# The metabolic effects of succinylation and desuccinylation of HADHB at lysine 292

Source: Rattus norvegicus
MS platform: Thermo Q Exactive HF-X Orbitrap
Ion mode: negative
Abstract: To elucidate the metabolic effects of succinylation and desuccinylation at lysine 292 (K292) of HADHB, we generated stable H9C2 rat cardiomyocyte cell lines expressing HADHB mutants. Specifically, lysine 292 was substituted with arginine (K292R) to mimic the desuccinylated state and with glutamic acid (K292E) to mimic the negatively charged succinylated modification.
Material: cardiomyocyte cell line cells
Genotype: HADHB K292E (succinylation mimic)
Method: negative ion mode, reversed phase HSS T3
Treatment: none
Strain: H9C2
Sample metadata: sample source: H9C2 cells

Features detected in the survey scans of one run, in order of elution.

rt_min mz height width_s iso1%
5.10 223.0182 7.4e5 31 -
5.10 112.0392 4.9e5 15 -
5.10 264.1268 4.4e5 8 -
5.10 156.0656 4.2e5 31 -
5.10 110.8980 3.9e5 14 -
5.10 103.0025 3.7e5 28 -
5.11 502.1126 2.8e6 4 24
5.11 154.9896 1.9e6 4 -
5.11 294.9804 4.2e5 12 -
5.11 221.1176 3.9e5 12 -
5.11 194.9876 3.7e5 3 -
5.13 139.0753 8.0e5 7 -
5.13 260.1004 5.6e5 3 -
5.13 116.0422 4.6e5 35 -
5.13 272.0887 4.5e5 23 -
5.13 339.1807 4.2e5 4 -
5.14 265.1073 8.7e5 7 -
5.14 257.1756 4.8e5 46 -
5.14 136.8616 4.5e5 31 -
5.15 357.0597 3.5e6 4 -
5.15 326.1419 2.1e6 9 23
5.15 702.2466 4.4e5 4 -
5.16 570.1897 7.2e5 7 -
5.16 522.2794 6.2e5 10 -
5.16 136.0984 4.6e5 44 -
5.18 324.1772 5.0e6 4 21
5.18 362.1614 3.7e6 4 24
5.18 225.1485 3.7e6 4 -
5.18 590.1998 1.2e6 11 -
5.18 305.1713 1.1e6 3 -
5.18 302.1318 9.2e5 4 -
5.18 514.2808 8.0e5 6 -
5.18 157.0129 6.4e5 25 -
5.18 257.2388 4.5e5 40 -
5.18 151.0755 4.2e5 10 -
5.18 241.1803 4.0e5 12 -
5.19 340.1527 5.2e6 4 16
5.19 300.1351 3.3e6 4 -
5.19 264.1572 2.6e6 5 -
5.19 362.1344 1.4e6 3 -
